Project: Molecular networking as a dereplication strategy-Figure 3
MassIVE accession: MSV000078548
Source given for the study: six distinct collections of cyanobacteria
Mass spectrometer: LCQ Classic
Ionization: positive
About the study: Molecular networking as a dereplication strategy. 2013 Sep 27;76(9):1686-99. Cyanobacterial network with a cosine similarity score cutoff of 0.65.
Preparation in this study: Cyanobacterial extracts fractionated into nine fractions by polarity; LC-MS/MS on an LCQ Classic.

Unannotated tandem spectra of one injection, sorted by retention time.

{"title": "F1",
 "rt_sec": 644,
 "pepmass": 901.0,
 "mz_array": [404.7, 452.0, 531.9, 576.6, 855.2, 856.0],
 "intensity_array": [6, 10, 13, 2, 5, 100]}

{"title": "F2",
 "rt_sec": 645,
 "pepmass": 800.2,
 "mz_array": [358.7, 400.1, 424.1, 442.0, 443.9, 557.0, 692.9, 711.1, 781.6, 782.2],
 "intensity_array": [5, 3, 3, 57, 9, 30, 5, 7, 3, 100]}

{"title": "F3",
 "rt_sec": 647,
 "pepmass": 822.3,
 "mz_array": [421.9, 443.9, 464.2, 523.2, 557.3, 579.0, 580.0, 668.1, 669.1, 715.4, 733.2, 734.1, 822.2],
 "intensity_array": [2, 2, 2, 3, 3, 88, 21, 46, 21, 3, 15, 7, 100]}

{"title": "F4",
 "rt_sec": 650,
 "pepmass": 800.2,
 "mz_array": [287.7, 359.0, 415.9, 441.9, 443.9, 513.3, 520.4, 556.4, 557.0, 697.0, 711.3, 730.9, 731.6, 782.1],
 "intensity_array": [2, 4, 3, 42, 18, 2, 3, 7, 26, 2, 5, 4, 4, 100]}

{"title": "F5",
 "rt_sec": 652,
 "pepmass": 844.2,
 "mz_array": [296.6, 344.8, 358.8, 362.9, 397.1, 403.8, 447.4, 448.0, 482.0, 483.9, 498.9, 562.3, 575.0, 584.0, 601.8, 614.0, 625.9, 632.0, 641.2, 647.4, 710.9, 716.7, 729.5, 741.4, 759.2, 794.2, 808.2, 826.2],
 "intensity_array": [2, 6, 2, 16, 18, 5, 11, 81, 23, 2, 9, 5, 100, 7, 6, 2, 4, 2, 3, 2, 2, 2, 4, 21, 15, 3, 4, 68]}

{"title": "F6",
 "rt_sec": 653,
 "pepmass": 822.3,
 "mz_array": [358.8, 443.9, 467.2, 507.9, 523.0, 557.3, 562.9, 579.0, 579.9, 597.2, 668.0, 669.0, 715.2, 732.5, 733.2, 734.0, 736.3, 822.2],
 "intensity_array": [3, 4, 3, 3, 13, 2, 13, 95, 32, 13, 59, 23, 4, 3, 21, 11, 6, 100]}

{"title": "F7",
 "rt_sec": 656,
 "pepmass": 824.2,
 "mz_array": [269.9, 302.0, 326.5, 342.8, 355.0, 383.9, 397.1, 427.9, 445.0, 451.3, 464.0, 478.9, 482.0, 497.1, 506.8, 541.8, 555.0, 564.0, 579.6, 581.1, 582.0, 593.5, 594.2, 612.1, 651.3, 670.0, 690.9, 709.0, 721.1, 734.0, 735.4, 744.0, 762.2, 780.2, 796.2, 806.1],
 "intensity_array": [5, 4, 3, 8, 10, 6, 22, 26, 4, 12, 4, 8, 59, 5, 3, 3, 61, 3, 3, 5, 9, 6, 8, 21, 6, 6, 7, 55, 8, 5, 4, 3, 8, 6, 5, 100]}

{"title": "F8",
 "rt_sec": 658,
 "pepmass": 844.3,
 "mz_array": [397.1, 447.9, 460.2, 482.0, 546.8, 554.9, 556.0, 558.7, 571.2, 574.2, 575.0, 578.7, 584.1, 602.0, 632.1, 711.0, 713.0, 718.1, 724.3, 728.1, 741.1, 759.1, 798.3, 808.3, 826.1],
 "intensity_array": [2, 54, 6, 13, 2, 2, 5, 10, 4, 5, 100, 3, 6, 3, 4, 5, 3, 3, 7, 4, 29, 18, 10, 4, 48]}

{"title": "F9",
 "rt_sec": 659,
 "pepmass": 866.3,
 "mz_array": [344.3, 416.1, 440.1, 447.9, 470.0, 515.7, 569.0, 594.2, 597.1, 598.0, 609.5, 667.9, 669.2, 682.3, 709.2, 710.8, 712.2, 713.2, 723.1, 731.0, 751.0, 797.8, 847.9, 866.3],
 "intensity_array": [4, 3, 3, 5, 5, 3, 2, 4, 70, 14, 5, 5, 3, 3, 3, 3, 85, 28, 6, 5, 6, 5, 7, 100]}

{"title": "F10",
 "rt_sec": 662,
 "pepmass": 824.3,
 "mz_array": [242.0, 270.0, 311.2, 314.9, 326.8, 343.1, 358.7, 397.0, 428.0, 451.1, 464.2, 470.1, 478.9, 482.0, 496.9, 512.3, 537.2, 555.1, 556.8, 582.2, 594.0, 612.0, 628.7, 639.8, 669.2, 687.3, 694.1, 709.1, 723.1, 736.9, 739.1, 760.9, 777.9, 780.4, 787.7, 806.0],
 "intensity_array": [3, 8, 3, 6, 3, 6, 8, 39, 41, 9, 3, 18, 15, 100, 17, 9, 3, 84, 10, 4, 5, 46, 5, 3, 14, 4, 5, 54, 8, 9, 25, 4, 4, 8, 4, 99]}

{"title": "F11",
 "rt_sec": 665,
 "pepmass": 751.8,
 "mz_array": [215.8, 383.2, 397.2, 597.2, 611.8, 652.1, 693.1, 704.8, 705.9, 706.9, 715.0, 719.9, 723.0, 725.4, 737.3],
 "intensity_array": [3, 5, 2, 4, 3, 6, 4, 17, 86, 100, 14, 7, 4, 6, 3]}

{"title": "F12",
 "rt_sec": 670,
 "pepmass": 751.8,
 "mz_array": [439.9, 454.9, 499.5, 603.2, 604.4, 642.4, 650.9, 669.7, 673.9, 692.1, 693.1, 705.9, 706.9, 715.0, 716.0, 719.8, 731.5, 734.1],
 "intensity_array": [5, 3, 5, 9, 4, 4, 5, 2, 5, 7, 17, 98, 100, 7, 7, 17, 12, 2]}

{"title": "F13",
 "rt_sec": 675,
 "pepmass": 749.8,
 "mz_array": [472.6, 566.2, 613.7, 658.5, 675.0, 691.8, 705.0, 712.0, 712.9, 721.2, 750.2],
 "intensity_array": [13, 7, 18, 3, 5, 3, 100, 2, 7, 3, 7]}

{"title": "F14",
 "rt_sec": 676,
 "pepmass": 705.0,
 "mz_array": [197.3, 210.9, 214.8, 238.8, 389.4, 413.7, 426.7, 430.9, 435.0, 449.0, 452.8, 454.7, 462.7, 466.8, 470.8, 476.6, 489.0, 490.7, 611.3, 640.6, 644.6, 647.9, 651.0, 668.1, 668.9, 686.9],
 "intensity_array": [3, 5, 10, 4, 2, 4, 2, 15, 5, 3, 17, 9, 4, 11, 3, 2, 2, 7, 2, 3, 2, 7, 12, 2, 100, 11]}

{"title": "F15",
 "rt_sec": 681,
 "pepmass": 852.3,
 "mz_array": [476.2, 563.0, 579.0, 580.0, 591.0, 609.0, 610.1, 698.1, 699.1, 745.3, 763.3, 764.1, 822.1, 834.2, 835.3, 852.2],
 "intensity_array": [2, 3, 4, 3, 3, 93, 39, 51, 21, 3, 11, 5, 3, 17, 2, 100]}

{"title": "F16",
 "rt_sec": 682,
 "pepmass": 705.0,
 "mz_array": [214.8, 238.9, 413.2, 422.8, 430.8, 434.8, 448.7, 452.8, 454.8, 462.1, 462.8, 466.8, 489.8, 490.8, 548.8, 610.2, 611.0, 625.2, 648.1, 650.9, 652.2, 655.1, 659.1, 660.8, 668.9, 685.5, 687.1, 699.7],
 "intensity_array": [5, 7, 4, 4, 15, 8, 6, 11, 6, 2, 7, 31, 3, 20, 5, 3, 3, 3, 15, 2, 3, 3, 3, 6, 100, 3, 4, 2]}

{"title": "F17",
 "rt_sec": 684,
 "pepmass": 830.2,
 "mz_array": [358.9, 370.9, 431.8, 441.7, 460.0, 472.0, 484.5, 556.5, 557.8, 559.0, 559.9, 569.0, 584.0, 602.0, 709.2, 711.2, 729.1, 782.2, 786.0, 794.1, 800.0, 811.2, 812.2],
 "intensity_array": [2, 10, 14, 2, 5, 41, 3, 3, 3, 4, 3, 16, 2, 7, 3, 4, 3, 6, 8, 13, 5, 6, 100]}

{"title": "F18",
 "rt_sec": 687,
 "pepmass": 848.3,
 "mz_array": [470.0, 523.0, 557.0, 579.1, 580.1, 596.9, 694.2, 695.2, 733.2, 848.3],
 "intensity_array": [1, 2, 2, 60, 13, 2, 57, 23, 1, 100]}

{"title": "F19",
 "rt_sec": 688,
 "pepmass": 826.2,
 "mz_array": [344.8, 397.1, 429.9, 464.1, 481.1, 482.0, 556.9, 565.9, 584.0, 596.1, 613.9, 693.1, 711.1, 780.2, 808.1],
 "intensity_array": [15, 22, 20, 4, 5, 40, 100, 8, 3, 7, 4, 8, 27, 3, 68]}

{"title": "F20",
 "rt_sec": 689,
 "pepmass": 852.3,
 "mz_array": [434.0, 451.8, 481.9, 537.0, 563.4, 570.3, 577.2, 579.0, 580.9, 582.0, 583.0, 590.8, 591.7, 609.1, 610.1, 696.1, 697.2, 698.1, 699.1, 716.9, 718.5, 763.3, 764.2, 834.3, 835.1, 852.3],
 "intensity_array": [2, 3, 3, 3, 3, 3, 2, 4, 5, 4, 6, 2, 5, 100, 26, 4, 16, 75, 19, 2, 3, 18, 2, 16, 9, 97]}

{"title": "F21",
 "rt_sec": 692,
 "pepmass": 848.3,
 "mz_array": [470.1, 504.1, 523.2, 579.1, 580.1, 597.1, 694.1, 695.2, 848.3],
 "intensity_array": [2, 2, 2, 63, 23, 2, 79, 38, 100]}

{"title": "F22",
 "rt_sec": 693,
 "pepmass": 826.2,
 "mz_array": [269.8, 344.9, 397.1, 429.9, 464.1, 477.9, 481.0, 482.0, 557.0, 566.1, 584.1, 596.0, 614.0, 693.2, 710.3, 711.1, 808.1],
 "intensity_array": [2, 6, 45, 35, 4, 3, 2, 50, 100, 2, 4, 10, 3, 5, 2, 20, 60]}

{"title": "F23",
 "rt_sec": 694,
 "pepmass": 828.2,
 "mz_array": [344.9, 385.9, 397.0, 398.0, 430.0, 430.9, 431.9, 464.2, 482.1, 483.0, 547.6, 557.0, 558.0, 559.0, 583.9, 585.1, 596.2, 597.0, 615.1, 628.5, 694.0, 712.1, 713.1, 783.2, 809.2, 810.2],
 "intensity_array": [6, 2, 10, 21, 19, 10, 2, 3, 38, 47, 3, 51, 66, 15, 3, 4, 3, 4, 7, 3, 2, 19, 4, 2, 100, 9]}

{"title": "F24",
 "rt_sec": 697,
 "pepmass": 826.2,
 "mz_array": [269.9, 344.9, 397.0, 429.9, 481.1, 482.1, 556.9, 584.1, 596.0, 614.0, 693.1, 711.0, 808.1],
 "intensity_array": [2, 6, 28, 29, 4, 34, 100, 2, 5, 4, 4, 12, 60]}

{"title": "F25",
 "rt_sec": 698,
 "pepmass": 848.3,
 "mz_array": [557.1, 563.3, 579.1, 580.1, 597.0, 694.2, 695.2, 848.3],
 "intensity_array": [2, 3, 90, 22, 2, 96, 33, 100]}

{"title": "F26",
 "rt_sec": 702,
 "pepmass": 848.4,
 "mz_array": [469.9, 557.2, 579.1, 580.1, 694.2, 695.2, 848.2],
 "intensity_array": [2, 2, 54, 18, 59, 23, 100]}

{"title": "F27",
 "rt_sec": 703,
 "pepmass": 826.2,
 "mz_array": [344.9, 397.0, 429.9, 459.7, 482.0, 499.0, 556.9, 565.8, 584.0, 596.1, 614.0, 711.1, 808.1],
 "intensity_array": [11, 45, 35, 3, 45, 2, 100, 3, 5, 12, 3, 14, 57]}

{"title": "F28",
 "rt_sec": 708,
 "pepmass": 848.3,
 "mz_array": [430.0, 523.1, 579.1, 580.1, 597.0, 694.2, 695.1, 848.2],
 "intensity_array": [2, 4, 80, 26, 4, 85, 34, 100]}

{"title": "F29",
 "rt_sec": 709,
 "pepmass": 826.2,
 "mz_array": [270.0, 293.0, 344.9, 397.0, 400.3, 429.9, 467.0, 481.9, 495.1, 556.2, 556.9, 583.5, 643.0, 658.3, 692.8, 694.0, 707.6, 711.0, 723.0, 723.9, 757.1, 765.8, 784.5, 806.8, 808.1, 826.2],
 "intensity_array": [8, 3, 16, 35, 3, 27, 4, 38, 8, 7, 100, 4, 5, 3, 4, 4, 2, 24, 8, 4, 8, 8, 2, 4, 60, 12]}

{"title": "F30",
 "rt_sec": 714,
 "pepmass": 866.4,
 "mz_array": [503.9, 548.1, 570.9, 593.0, 594.0, 610.0, 611.0, 638.1, 694.3, 712.1, 713.1, 727.2, 729.8, 747.2, 748.2, 749.7, 752.2, 762.1, 763.1, 765.8, 816.8, 818.3, 848.2, 849.2, 866.3],
 "intensity_array": [3, 2, 3, 27, 10, 3, 3, 2, 3, 86, 35, 2, 2, 8, 2, 2, 3, 3, 4, 2, 3, 2, 9, 5, 100]}
